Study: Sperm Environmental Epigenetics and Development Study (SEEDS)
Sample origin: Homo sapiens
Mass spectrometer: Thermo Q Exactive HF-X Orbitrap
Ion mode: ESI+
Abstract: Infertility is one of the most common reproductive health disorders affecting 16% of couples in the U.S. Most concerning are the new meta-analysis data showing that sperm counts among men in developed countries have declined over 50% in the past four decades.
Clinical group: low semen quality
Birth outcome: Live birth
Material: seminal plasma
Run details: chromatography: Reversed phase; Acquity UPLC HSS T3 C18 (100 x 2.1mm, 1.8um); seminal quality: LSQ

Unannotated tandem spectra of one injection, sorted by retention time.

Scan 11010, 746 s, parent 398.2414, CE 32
(398.242, 100) / (398.432, 1) / (398.484, 1)

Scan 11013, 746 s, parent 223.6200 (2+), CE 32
(207.033, 5) / (207.607, 92) / (208.108, 20) / (216.612, 100) / (217.114, 20) / (223.620, 15) / (226.043, 14) / (227.023, 7) / (348.159, 4)

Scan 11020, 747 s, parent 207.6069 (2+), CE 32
(72.937, 38) / (84.960, 65) / (90.948, 31) / (99.080, 40) / (102.948, 25) / (128.957, 40) / (145.966, 24) / (146.968, 65) / (146.996, 56) / (147.967, 21) / (157.968, 33) / (160.948, 36) / (164.978, 26) / (165.008, 24) / (174.992, 27) / (175.985, 46) / (178.957, 95) / (179.957, 28) / (192.971, 100) / (193.975, 25) / (207.607, 63) / (216.612, 86)

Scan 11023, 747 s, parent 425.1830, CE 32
(223.062, 4) / (241.076, 3) / (249.083, 3) / (267.092, 9) / (285.100, 4) / (305.175, 7) / (331.158, 5) / (357.170, 11) / (375.185, 39) / (393.195, 100) / (411.205, 35)

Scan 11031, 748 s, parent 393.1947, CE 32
(292.203, 4) / (293.188, 5) / (302.186, 8) / (375.186, 6) / (376.260, 100)

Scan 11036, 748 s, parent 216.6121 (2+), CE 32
(58.960, 9) / (70.957, 10) / (72.937, 14) / (73.065, 14) / (99.080, 100) / (161.097, 15) / (171.010, 12) / (174.933, 13) / (185.065, 14) / (186.969, 26) / (188.025, 15) / (188.966, 21) / (189.019, 79) / (189.087, 10) / (202.961, 52) / (203.018, 11) / (206.976, 11) / (207.608, 21) / (209.125, 21) / (209.621, 10) / (216.611, 23) / (220.903, 11)

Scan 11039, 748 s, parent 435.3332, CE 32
(60.081, 100) / (321.123, 5) / (376.257, 6)

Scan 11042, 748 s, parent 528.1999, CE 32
(414.079, 4) / (414.207, 100) / (432.216, 32) / (434.215, 18) / (528.201, 28)

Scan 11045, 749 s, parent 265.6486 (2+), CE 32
(67.055, 11) / (81.070, 17) / (84.960, 11) / (95.086, 17) / (107.086, 4) / (109.101, 7) / (121.100, 5) / (149.096, 6) / (202.986, 12) / (207.607, 79) / (208.108, 12) / (216.613, 100) / (217.112, 22) / (219.899, 11) / (220.996, 17) / (223.619, 15) / (227.953, 12) / (232.997, 8) / (237.910, 28) / (251.006, 10) / (251.920, 9) / (265.646, 10)

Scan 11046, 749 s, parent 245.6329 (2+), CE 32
(70.065, 4) / (84.960, 5) / (120.080, 7) / (165.902, 4) / (167.916, 4) / (168.925, 9) / (183.912, 100) / (185.928, 12) / (199.943, 37) / (201.024, 7) / (201.923, 26) / (203.937, 15) / (207.607, 22) / (213.959, 33) / (216.613, 30) / (217.116, 6) / (217.954, 55) / (218.868, 10) / (219.933, 4) / (220.885, 6) / (231.035, 11) / (231.969, 27)

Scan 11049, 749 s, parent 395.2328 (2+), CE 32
(189.006, 4) / (315.165, 5) / (323.150, 4) / (333.174, 100) / (341.176, 11) / (351.185, 31) / (359.191, 16) / (377.198, 19) / (413.221, 43) / (427.236, 4)

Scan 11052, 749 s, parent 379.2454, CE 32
(361.235, 9) / (379.246, 100)

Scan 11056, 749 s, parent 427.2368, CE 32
(315.164, 7) / (329.178, 3) / (333.173, 100) / (341.179, 10) / (351.185, 28) / (359.189, 19) / (377.200, 19) / (395.210, 71) / (413.221, 71) / (427.242, 10)

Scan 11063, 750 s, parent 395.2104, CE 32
(185.009, 3) / (189.006, 6) / (315.163, 8) / (333.174, 100) / (341.179, 9) / (351.186, 33) / (359.189, 16) / (377.197, 19) / (395.212, 89)

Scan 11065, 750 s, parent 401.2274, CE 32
(339.190, 1) / (357.202, 1) / (383.220, 1) / (401.228, 100)

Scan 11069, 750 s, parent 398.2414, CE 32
(382.216, 1) / (398.242, 100)

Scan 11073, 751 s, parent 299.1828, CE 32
(281.193, 1) / (299.183, 100)

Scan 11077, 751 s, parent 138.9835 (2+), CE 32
(51.458, 91) / (53.715, 77) / (54.294, 82) / (54.408, 82) / (60.478, 100) / (68.537, 78) / (69.093, 83) / (74.869, 79) / (74.943, 97) / (77.417, 89) / (86.275, 86) / (87.239, 84) / (96.598, 88) / (97.634, 91) / (116.023, 80) / (119.652, 90) / (120.787, 94) / (135.445, 82) / (157.968, 79) / (176.732, 85) / (190.534, 78) / (204.281, 80)

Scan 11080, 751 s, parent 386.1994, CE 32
(69.070, 26) / (80.948, 25) / (109.131, 26) / (114.055, 58) / (142.052, 36) / (160.061, 100) / (308.167, 38) / (322.185, 39) / (354.174, 55) / (386.198, 66)

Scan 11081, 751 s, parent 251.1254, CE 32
(84.960, 3) / (98.984, 100) / (99.081, 3) / (161.010, 8) / (173.012, 11) / (174.992, 8) / (188.970, 6) / (206.981, 7) / (219.056, 3) / (236.993, 6)

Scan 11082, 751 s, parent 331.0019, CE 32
(98.984, 100) / (100.988, 3) / (174.993, 10) / (176.988, 17) / (205.016, 3) / (313.178, 10)

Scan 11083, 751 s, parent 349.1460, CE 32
(139.015, 29) / (196.975, 7) / (215.026, 5) / (272.982, 100) / (313.017, 6)

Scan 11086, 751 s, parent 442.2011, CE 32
(58.906, 44) / (112.112, 88) / (129.139, 97) / (320.140, 95) / (348.146, 100) / (367.365, 78)

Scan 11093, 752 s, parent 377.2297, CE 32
(187.157, 2) / (359.228, 5) / (377.234, 100)

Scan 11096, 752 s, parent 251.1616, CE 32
(57.070, 3) / (80.948, 4) / (84.960, 5) / (98.984, 100) / (99.081, 4) / (143.001, 4) / (161.012, 9) / (173.011, 16) / (174.995, 10) / (188.971, 8) / (191.024, 3) / (206.981, 13) / (218.981, 6) / (219.018, 4) / (219.057, 5) / (236.994, 9)

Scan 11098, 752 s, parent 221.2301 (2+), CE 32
(57.070, 21) / (71.086, 17) / (81.070, 11) / (84.960, 50) / (90.976, 15) / (95.085, 20) / (99.080, 22) / (102.116, 17) / (112.112, 60) / (118.979, 24) / (129.139, 99) / (144.995, 28) / (146.971, 13) / (160.986, 16) / (161.015, 53) / (163.007, 93) / (175.005, 100) / (179.023, 11) / (192.913, 12) / (203.223, 32) / (206.932, 11) / (207.016, 21)

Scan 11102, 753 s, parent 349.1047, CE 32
(109.965, 4) / (132.854, 4) / (139.016, 21) / (196.976, 10) / (215.023, 7) / (272.983, 73) / (313.016, 5) / (349.104, 100)

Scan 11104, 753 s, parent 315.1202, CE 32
(63.924, 1) / (81.069, 1) / (84.960, 2) / (135.081, 2) / (143.084, 2) / (159.079, 2) / (297.181, 5) / (301.063, 9) / (301.126, 3) / (315.117, 100)

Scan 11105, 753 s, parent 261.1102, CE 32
(84.960, 54) / (96.935, 14) / (133.018, 26) / (135.013, 100) / (153.025, 48) / (168.925, 21) / (169.926, 21) / (173.049, 23) / (174.900, 18) / (186.929, 31) / (201.044, 37) / (202.877, 18) / (204.938, 31) / (214.962, 41) / (219.094, 24) / (220.880, 19) / (232.879, 23) / (232.973, 32)

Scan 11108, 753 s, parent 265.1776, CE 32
(80.948, 20) / (81.912, 18) / (84.960, 78) / (113.955, 22) / (146.976, 37) / (172.978, 26) / (176.903, 26) / (194.913, 26) / (202.986, 83) / (208.883, 31) / (218.871, 21) / (219.905, 32) / (220.951, 25) / (220.996, 100) / (224.879, 21) / (227.955, 29) / (232.999, 56) / (237.911, 67) / (250.902, 22) / (251.010, 60)

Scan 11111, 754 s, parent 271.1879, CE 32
(80.949, 1) / (84.960, 2) / (211.110, 1) / (224.962, 1) / (257.037, 1) / (257.103, 1) / (271.188, 100)

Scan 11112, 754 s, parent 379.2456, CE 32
(80.948, 100) / (82.059, 55) / (199.804, 62)

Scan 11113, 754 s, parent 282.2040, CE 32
(84.960, 4) / (250.178, 100) / (250.239, 4) / (253.882, 5) / (282.207, 94)

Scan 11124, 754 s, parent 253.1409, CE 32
(84.960, 28) / (95.088, 5) / (98.984, 100) / (127.141, 4) / (163.007, 8) / (175.005, 6) / (206.925, 8) / (221.152, 10) / (224.930, 5) / (238.946, 13) / (239.097, 5) / (239.945, 4) / (253.138, 96)

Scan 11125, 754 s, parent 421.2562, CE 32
(80.949, 4) / (224.887, 4) / (275.059, 4) / (347.219, 4) / (385.168, 16) / (387.148, 5) / (389.164, 38) / (421.251, 100)

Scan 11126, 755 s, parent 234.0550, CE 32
(55.935, 22) / (71.929, 22) / (72.937, 35) / (84.960, 41) / (90.947, 31) / (102.948, 13) / (116.963, 14) / (128.962, 14) / (142.978, 24) / (144.959, 13) / (145.050, 90) / (145.967, 14) / (147.980, 16) / (151.976, 13) / (156.041, 13) / (158.973, 16) / (165.990, 21) / (173.050, 25) / (174.052, 68) / (202.049, 100) / (206.926, 13) / (220.031, 37)

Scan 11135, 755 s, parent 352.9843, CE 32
(352.979, 1) / (353.230, 100)

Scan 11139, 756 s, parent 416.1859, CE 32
(55.935, 26) / (71.929, 14) / (72.937, 12) / (227.037, 17) / (238.002, 13) / (244.041, 71) / (245.047, 51) / (262.050, 60) / (336.161, 13) / (366.152, 32) / (370.197, 16) / (384.164, 100) / (402.175, 53)

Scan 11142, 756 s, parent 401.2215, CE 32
(239.098, 4) / (241.078, 7) / (259.090, 3) / (333.178, 4) / (369.195, 100) / (383.223, 3) / (387.205, 24)

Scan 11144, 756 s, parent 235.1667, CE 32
(57.070, 10) / (80.948, 6) / (84.960, 14) / (98.976, 5) / (100.991, 10) / (106.964, 7) / (107.086, 5) / (129.138, 9) / (145.019, 8) / (158.906, 7) / (163.030, 10) / (179.070, 7) / (179.106, 7) / (189.044, 16) / (202.984, 7) / (203.061, 5) / (206.929, 11) / (206.975, 5) / (207.054, 18) / (220.908, 6) / (221.076, 13) / (235.170, 100)

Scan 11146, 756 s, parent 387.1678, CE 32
(173.012, 15) / (174.991, 16) / (189.006, 17) / (297.243, 33) / (355.190, 100) / (369.198, 21) / (373.158, 18) / (385.150, 24)

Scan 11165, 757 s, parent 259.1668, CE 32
(80.948, 5) / (84.960, 30) / (167.919, 5) / (168.925, 19) / (183.913, 5) / (185.027, 5) / (185.928, 19) / (186.936, 10) / (194.936, 7) / (203.111, 5) / (203.939, 23) / (212.946, 42) / (213.959, 27) / (215.041, 10) / (218.867, 16) / (220.889, 5) / (227.976, 5) / (230.958, 17) / (231.972, 17) / (244.931, 7) / (245.047, 23) / (259.169, 100)

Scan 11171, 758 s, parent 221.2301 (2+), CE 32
(57.070, 26) / (71.085, 15) / (84.960, 38) / (90.977, 18) / (93.601, 16) / (95.086, 19) / (99.081, 21) / (112.113, 52) / (118.979, 24) / (129.139, 100) / (144.994, 31) / (158.996, 17) / (160.987, 18) / (161.012, 34) / (161.096, 63) / (161.126, 15) / (163.006, 97) / (165.055, 17) / (175.005, 65) / (179.108, 14) / (203.225, 41) / (207.015, 17)

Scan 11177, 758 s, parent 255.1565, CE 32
(84.960, 86) / (98.984, 14) / (139.073, 20) / (164.989, 13) / (168.926, 10) / (183.001, 9) / (190.970, 10) / (195.000, 20) / (196.921, 17) / (196.957, 12) / (208.978, 32) / (213.008, 32) / (222.994, 38) / (223.168, 18) / (225.042, 14) / (226.989, 19) / (227.025, 15) / (231.020, 10) / (240.937, 17) / (241.004, 29) / (241.048, 10) / (255.156, 100)

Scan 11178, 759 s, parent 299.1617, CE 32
(84.960, 57) / (105.936, 46) / (159.081, 56) / (201.128, 46) / (215.140, 63) / (253.845, 54) / (254.849, 66) / (255.861, 75) / (271.855, 48) / (272.855, 56) / (281.048, 59) / (283.049, 66) / (285.034, 69) / (285.863, 100)

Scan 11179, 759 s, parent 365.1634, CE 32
(202.873, 6) / (218.868, 18) / (220.884, 6) / (221.013, 11) / (239.024, 20) / (247.061, 7) / (257.032, 7) / (257.085, 9) / (265.075, 11) / (275.097, 13) / (277.077, 10) / (293.105, 8) / (295.085, 44) / (303.129, 19) / (307.160, 8) / (313.097, 24) / (321.138, 42) / (333.135, 10) / (336.928, 30) / (339.148, 11) / (351.149, 100) / (351.245, 8)

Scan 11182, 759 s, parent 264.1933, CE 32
(72.936, 4) / (84.959, 7) / (146.974, 7) / (220.997, 4) / (232.935, 4) / (264.194, 100)

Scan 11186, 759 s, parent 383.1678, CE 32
(80.948, 70) / (121.062, 79) / (123.042, 65) / (137.058, 100)

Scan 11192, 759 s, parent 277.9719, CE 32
(57.070, 12) / (93.070, 5) / (107.086, 4) / (135.117, 4) / (179.107, 16) / (219.136, 4) / (235.169, 100) / (236.173, 24) / (245.152, 5)

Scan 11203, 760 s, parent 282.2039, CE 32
(218.239, 3) / (250.178, 100) / (253.881, 6) / (282.207, 88)

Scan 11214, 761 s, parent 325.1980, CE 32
(51.940, 6) / (67.935, 5) / (80.948, 5) / (84.960, 5) / (130.983, 8) / (148.993, 6) / (202.874, 28) / (218.819, 5) / (218.868, 20) / (220.883, 24) / (263.132, 5) / (278.948, 6) / (279.020, 10) / (290.964, 11) / (296.950, 19) / (297.032, 46) / (299.009, 7) / (301.896, 5) / (308.973, 12) / (314.964, 14) / (315.045, 12) / (325.203, 100)

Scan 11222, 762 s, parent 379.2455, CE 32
(58.727, 1) / (80.947, 2) / (94.805, 1) / (94.817, 1) / (379.247, 100)

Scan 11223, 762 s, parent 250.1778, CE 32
(72.937, 15) / (77.054, 15) / (80.948, 34) / (98.984, 100) / (145.968, 17) / (173.013, 31) / (189.006, 16) / (203.895, 25) / (206.982, 33) / (218.979, 24) / (232.077, 39) / (235.956, 28)

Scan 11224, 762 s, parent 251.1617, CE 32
(80.948, 7) / (84.960, 8) / (94.086, 4) / (98.984, 100) / (99.081, 8) / (116.985, 5) / (139.075, 7) / (143.000, 6) / (158.996, 5) / (159.119, 4) / (161.012, 17) / (173.011, 31) / (173.042, 5) / (174.994, 9) / (188.970, 17) / (191.021, 8) / (206.979, 27) / (216.838, 5) / (218.978, 10) / (219.018, 11) / (219.058, 6) / (236.989, 20)

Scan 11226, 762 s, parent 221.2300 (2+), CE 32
(57.070, 20) / (71.086, 17) / (83.085, 11) / (84.960, 39) / (85.101, 12) / (93.602, 11) / (95.086, 20) / (99.081, 24) / (102.115, 15) / (109.101, 12) / (112.112, 46) / (118.981, 21) / (129.139, 100) / (144.996, 27) / (147.011, 11) / (160.925, 12) / (160.988, 16) / (161.013, 29) / (163.006, 82) / (175.006, 74) / (203.223, 36) / (207.014, 16)

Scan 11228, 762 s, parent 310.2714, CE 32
(64.075, 2) / (80.948, 3) / (84.960, 32) / (96.938, 2) / (102.970, 2) / (149.062, 4) / (201.975, 2) / (208.883, 4) / (209.882, 2) / (218.869, 3) / (223.031, 3) / (241.038, 7) / (252.875, 3) / (296.915, 3) / (297.066, 15) / (310.272, 100)

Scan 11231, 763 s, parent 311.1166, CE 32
(80.948, 4) / (84.960, 100) / (102.971, 6) / (143.002, 4) / (149.060, 11) / (209.118, 4) / (223.029, 7) / (237.110, 3) / (241.038, 21) / (259.049, 4) / (279.054, 11) / (296.916, 3) / (297.066, 53) / (297.141, 4)

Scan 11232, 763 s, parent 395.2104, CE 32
(51.597, 8) / (128.603, 9) / (303.163, 62) / (321.174, 50) / (395.214, 100)

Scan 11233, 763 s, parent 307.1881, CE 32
(80.948, 11) / (84.960, 8) / (117.837, 5) / (202.872, 8) / (204.870, 7) / (218.869, 5) / (220.879, 14) / (222.881, 6) / (278.851, 7) / (292.911, 5) / (307.192, 100)

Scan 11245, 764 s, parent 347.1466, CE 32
(86.097, 15) / (112.077, 3) / (137.059, 9) / (138.062, 5) / (188.916, 4) / (206.928, 3) / (222.181, 3) / (289.751, 3) / (303.153, 12) / (305.844, 3) / (318.920, 3) / (333.846, 3) / (347.144, 100)
